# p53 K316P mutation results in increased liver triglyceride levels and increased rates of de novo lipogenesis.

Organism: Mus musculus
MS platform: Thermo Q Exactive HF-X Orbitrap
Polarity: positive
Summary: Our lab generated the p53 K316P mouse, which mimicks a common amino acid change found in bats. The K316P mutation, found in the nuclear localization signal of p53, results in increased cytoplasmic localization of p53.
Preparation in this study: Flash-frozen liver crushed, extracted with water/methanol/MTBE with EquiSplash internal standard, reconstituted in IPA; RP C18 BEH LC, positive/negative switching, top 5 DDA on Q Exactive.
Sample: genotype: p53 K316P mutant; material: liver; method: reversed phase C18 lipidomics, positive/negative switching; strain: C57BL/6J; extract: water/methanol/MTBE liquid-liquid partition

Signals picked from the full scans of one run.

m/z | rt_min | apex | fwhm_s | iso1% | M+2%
324.2897 | 2.67 | 1.3e6 | 23 | 26 | -
546.3998 | 2.69 | 2.3e6 | 22 | - | -
366.3369 | 2.69 | 8.5e5 | 13 | 25 | -
478.2933 | 2.74 | 5.6e5 | 14 | 26 | -
337.2738 | 2.74 | 5.4e5 | 22 | 24 | -
502.3739 | 2.76 | 1.4e6 | 21 | - | -
491.3827 | 2.80 | 5.3e5 | 27 | - | -
458.3478 | 2.82 | 6.7e5 | 22 | 34 | -
519.3568 | 2.82 | 4.6e5 | 31 | - | -
450.3584 | 2.84 | 1.1e6 | 20 | 34 | -
482.3248 | 2.86 | 1.5e6 | 19 | 26 | -
546.3564 | 2.88 | 1.0e7 | 20 | 29 | 6
282.2794 | 2.90 | 3.7e6 | 20 | 18 | -
419.2773 | 2.90 | 4.6e5 | 20 | 25 | -
278.2482 | 3.02 | 2.4e6 | 24 | 19 | -
508.3410 | 3.02 | 7.3e5 | 22 | 29 | -
261.2217 | 3.04 | 1.3e6 | 31 | 19 | -
365.1942 | 3.08 | 6.7e5 | 15 | - | -
400.3425 | 3.17 | 1.8e7 | 16 | 27 | -
377.3225 | 3.19 | 6.2e5 | 22 | - | -
341.2687 | 3.19 | 5.4e5 | 15 | - | -
605.4864 | 3.19 | 4.9e5 | 27 | - | -
517.3986 | 3.22 | 1.4e6 | 28 | 37 | -
629.4860 | 3.22 | 1.2e6 | 38 | - | -
632.5081 | 3.22 | 1.1e6 | 41 | - | -
476.3733 | 3.22 | 8.3e5 | 18 | - | -
661.4767 | 3.22 | 8.0e5 | 25 | 52 | -
302.3053 | 3.22 | 7.9e5 | 8 | - | -
418.3299 | 3.22 | 4.3e5 | 15 | - | -
864.5307 | 3.24 | 2.8e6 | 8 | 61 | -
572.3718 | 3.24 | 1.4e6 | 8 | 28 | -
284.2948 | 3.24 | 6.7e5 | 12 | - | -
627.4709 | 3.24 | 6.6e5 | 21 | - | -
587.4769 | 3.24 | 6.3e5 | 116 | - | -
914.5422 | 3.24 | 4.8e5 | 10 | - | -
228.2323 | 3.26 | 1.6e7 | 14 | 16 | -
274.2739 | 3.26 | 4.7e5 | 67 | - | -
784.6191 | 3.26 | 4.6e5 | 10 | - | -
1291.1311 | 3.28 | 8.6e5 | 7 | - | -
481.4725 | 3.28 | 5.6e5 | 6 | - | -
786.6338 | 3.28 | 4.7e5 | 10 | - | -
256.2999 | 3.31 | 7.4e5 | 10 | - | -
336.3260 | 3.33 | 1.3e6 | 23 | - | -
402.3579 | 3.33 | 1.3e6 | 11 | - | -
342.3366 | 3.33 | 8.3e5 | 16 | - | -
283.2631 | 3.35 | 1.0e6 | 14 | - | -
972.6225 | 3.35 | 7.3e5 | 13 | - | -
319.2995 | 3.35 | 7.0e5 | 9 | - | -
367.2842 | 3.35 | 6.2e5 | 15 | - | -
449.3724 | 3.35 | 4.9e5 | 12 | - | -
544.3376 | 3.37 | 4.5e6 | 20 | 42 | -
376.3188 | 3.37 | 3.0e6 | 23 | - | -
560.3115 | 3.37 | 1.3e6 | 18 | - | -
375.3066 | 3.37 | 1.2e6 | 24 | - | -
641.5104 | 3.37 | 1.0e6 | 39 | 51 | -
623.5006 | 3.37 | 7.7e5 | 36 | - | -
567.3544 | 3.37 | 4.7e5 | 17 | - | -
674.5071 | 3.37 | 4.5e5 | 39 | - | -
504.3449 | 3.40 | 1.3e6 | 20 | - | -
596.2636 | 3.40 | 1.1e6 | 15 | - | -
258.1102 | 3.40 | 1.1e6 | 12 | - | -
286.3105 | 3.40 | 8.8e5 | 18 | - | -
707.5186 | 3.40 | 6.9e5 | 25 | - | -
595.2582 | 3.40 | 5.9e5 | 16 | - | -
526.4313 | 3.40 | 4.9e5 | 29 | - | -
564.3146 | 3.40 | 4.6e5 | 11 | - | -
534.2960 | 3.41 | 1.1e7 | 12 | 24 | 7
1017.6881 | 3.41 | 6.5e6 | 9 | 57 | 18
1039.6706 | 3.41 | 1.3e6 | 8 | 52 | -
580.3604 | 3.41 | 9.2e5 | 15 | - | -
580.2931 | 3.41 | 7.5e5 | 22 | - | -
662.2958 | 3.41 | 7.3e5 | 19 | - | -
641.3204 | 3.41 | 7.1e5 | 12 | - | -
336.2977 | 3.41 | 6.9e5 | 19 | - | -
657.3424 | 3.41 | 5.9e5 | 22 | - | -
365.2778 | 3.41 | 5.9e5 | 24 | - | -
378.3365 | 3.41 | 5.1e5 | 20 | - | -
390.2765 | 3.41 | 4.6e5 | 16 | - | -
608.2168 | 3.41 | 4.4e5 | 18 | - | -
478.3294 | 3.44 | 1.6e7 | 16 | 25 | 6
459.2483 | 3.44 | 1.0e7 | 12 | 26 | -
1013.6545 | 3.44 | 7.4e6 | 7 | 60 | 20
352.3208 | 3.44 | 3.2e6 | 22 | 31 | -
1024.7317 | 3.44 | 2.7e6 | 11 | 53 | -
618.2466 | 3.44 | 1.3e6 | 21 | 43 | -
237.2213 | 3.44 | 1.2e6 | 11 | - | -
1132.6390 | 3.44 | 1.2e6 | 10 | - | -
502.3479 | 3.44 | 1.1e6 | 11 | - | -
475.2226 | 3.44 | 8.1e5 | 15 | - | -
1044.5873 | 3.44 | 7.7e5 | 9 | 94 | -
552.3847 | 3.44 | 7.3e5 | 16 | - | -
550.2589 | 3.44 | 7.1e5 | 18 | - | -
663.2451 | 3.44 | 6.6e5 | 19 | - | -
1154.6203 | 3.46 | 3.5e6 | 10 | 53 | 19
313.2736 | 3.46 | 2.3e6 | 20 | - | -
507.4881 | 3.46 | 1.9e6 | 11 | 41 | -
594.3762 | 3.46 | 1.4e6 | 16 | - | -
444.3686 | 3.46 | 1.0e6 | 19 | - | -
219.2108 | 3.46 | 1.0e6 | 10 | - | -
606.3771 | 3.46 | 9.5e5 | 8 | - | -
212.2009 | 3.46 | 4.2e5 | 23 | - | -
254.2479 | 3.49 | 2.1e7 | 16 | 16 | -
890.5460 | 3.49 | 1.7e7 | 14 | 52 | 17
525.1806 | 3.49 | 6.8e6 | 17 | 22 | -
374.3031 | 3.49 | 4.5e6 | 24 | - | -
368.3523 | 3.49 | 3.0e6 | 14 | 31 | -
335.2943 | 3.49 | 2.3e6 | 18 | - | -
428.3743 | 3.49 | 1.4e6 | 14 | - | -
309.2787 | 3.49 | 1.3e6 | 11 | - | -
641.2990 | 3.49 | 1.1e6 | 11 | - | -
512.4166 | 3.49 | 7.2e5 | 112 | - | -
449.1488 | 3.49 | 6.7e5 | 9 | - | -
403.2844 | 3.49 | 6.3e5 | 16 | - | -
697.3620 | 3.51 | 2.3e7 | 20 | 37 | 11
1295.5870 | 3.51 | 2.0e7 | 8 | 73 | 26
1290.6315 | 3.51 | 1.9e7 | 8 | 73 | 32
738.4259 | 3.51 | 1.8e7 | 20 | 46 | 12
724.4101 | 3.51 | 1.7e7 | 15 | 47 | 12
1273.6048 | 3.51 | 1.7e7 | 8 | 65 | 28
700.3140 | 3.51 | 1.7e7 | 22 | 42 | 10
913.4516 | 3.51 | 1.3e7 | 12 | 79 | 27
675.2612 | 3.51 | 1.2e7 | 22 | 33 | 14
393.0864 | 3.51 | 4.0e6 | 12 | 17 | -
631.5029 | 3.51 | 3.4e6 | 40 | - | -
682.3672 | 3.51 | 3.1e6 | 12 | 39 | -
736.4099 | 3.51 | 2.5e6 | 8 | 57 | -
678.3322 | 3.51 | 2.1e6 | 16 | 35 | -
710.3953 | 3.51 | 2.1e6 | 19 | 44 | -
1926.9297 | 3.51 | 2.1e6 | 7 | 116 | 65
1311.5623 | 3.51 | 1.9e6 | 8 | 65 | -
337.0237 | 3.51 | 1.7e6 | 14 | - | -
511.3885 | 3.51 | 1.1e6 | 16 | - | -
684.3398 | 3.51 | 1.0e6 | 23 | - | -
972.9825 | 3.51 | 8.7e5 | 5 | 71 | -
1608.7801 | 3.51 | 8.2e5 | 7 | 269 | -
1292.1379 | 3.51 | 7.8e5 | 7 | - | -
649.5115 | 3.51 | 6.1e5 | 27 | - | -
1010.5997 | 3.51 | 6.0e5 | 20 | - | -
570.4566 | 3.51 | 6.0e5 | 21 | - | -
1279.6137 | 3.51 | 5.7e5 | 5 | - | -
452.3735 | 3.53 | 7.4e6 | 16 | 31 | 7
681.3432 | 3.53 | 6.4e6 | 23 | 21 | -
696.3809 | 3.53 | 4.0e6 | 22 | - | -
1931.8883 | 3.53 | 3.1e6 | 7 | 115 | 70
663.4921 | 3.53 | 2.9e6 | 40 | 36 | -
1296.0887 | 3.53 | 1.8e6 | 5 | - | -
633.5176 | 3.53 | 1.6e6 | 24 | - | -
695.3570 | 3.53 | 1.5e6 | 9 | - | -
1614.2393 | 3.53 | 1.4e6 | 5 | - | -
1293.1101 | 3.53 | 1.3e6 | 5 | 191 | -
977.4381 | 3.53 | 1.3e6 | 4 | 72 | -
634.4996 | 3.53 | 1.2e6 | 16 | 36 | -
668.3471 | 3.53 | 1.1e6 | 5 | - | -
1374.7254 | 3.53 | 8.8e5 | 5 | 58 | -
1611.2608 | 3.53 | 8.5e5 | 7 | 215 | -
1361.7146 | 3.53 | 7.3e5 | 7 | - | -
633.4885 | 3.53 | 6.6e5 | 28 | - | -
620.3920 | 3.53 | 6.6e5 | 18 | - | -
679.4641 | 3.53 | 6.0e5 | 9 | - | -
643.4664 | 3.53 | 5.0e5 | 8 | - | -
453.1433 | 3.53 | 4.7e5 | 22 | - | -
528.3931 | 3.56 | 4.0e6 | 18 | - | -
551.3817 | 3.56 | 2.1e6 | 18 | - | -
346.3334 | 3.56 | 1.3e6 | 21 | - | -
632.4835 | 3.56 | 8.9e5 | 31 | - | -
630.4698 | 3.56 | 8.2e5 | 34 | - | -
878.5448 | 3.56 | 6.8e5 | 5 | - | -
608.4855 | 3.56 | 5.6e5 | 8 | - | -
314.2772 | 3.56 | 4.6e5 | 19 | - | -
505.3481 | 3.56 | 4.3e5 | 12 | - | -
627.4720 | 3.56 | 4.1e5 | 18 | - | -
916.5618 | 3.58 | 4.5e6 | 8 | 62 | -
485.2633 | 3.58 | 7.3e5 | 23 | - | -
938.5453 | 3.58 | 4.3e5 | 5 | - | -
470.3847 | 3.59 | 8.6e5 | 15 | - | -
454.2929 | 3.62 | 5.7e6 | 17 | 28 | 4
533.5046 | 3.62 | 7.5e5 | 12 | 40 | -
498.2572 | 3.62 | 5.1e5 | 12 | - | -
476.2750 | 3.64 | 9.4e5 | 17 | 30 | -
320.2563 | 3.64 | 4.6e5 | 97 | - | -
643.5141 | 3.66 | 4.9e5 | 13 | 30 | -
242.2481 | 3.68 | 3.9e6 | 21 | 17 | -
487.3530 | 3.75 | 5.1e6 | 18 | 28 | 4
509.3349 | 3.75 | 8.0e5 | 18 | - | -
531.3168 | 3.75 | 4.2e5 | 16 | - | -
280.2638 | 3.77 | 2.3e7 | 19 | 20 | 2
263.2373 | 3.77 | 8.4e6 | 18 | 21 | 2
480.3092 | 3.77 | 3.7e6 | 17 | 28 | 6
245.2267 | 3.77 | 3.3e6 | 18 | 18 | -
559.5206 | 3.77 | 2.7e6 | 11 | 39 | 8
302.2457 | 3.77 | 1.2e6 | 25 | 19 | -
339.2897 | 3.77 | 1.0e6 | 21 | 22 | -
286.2720 | 3.79 | 2.1e6 | 21 | 19 | -
502.2913 | 3.79 | 5.9e5 | 15 | 23 | -
548.3718 | 3.82 | 2.4e6 | 24 | 34 | -
540.3670 | 3.82 | 7.0e5 | 19 | 36 | -
480.3445 | 3.84 | 4.7e5 | 19 | 26 | -
563.2662 | 3.86 | 2.9e6 | 17 | 38 | 9
478.3898 | 3.86 | 7.6e5 | 18 | 40 | -
377.2667 | 3.91 | 4.4e5 | 10 | 25 | -
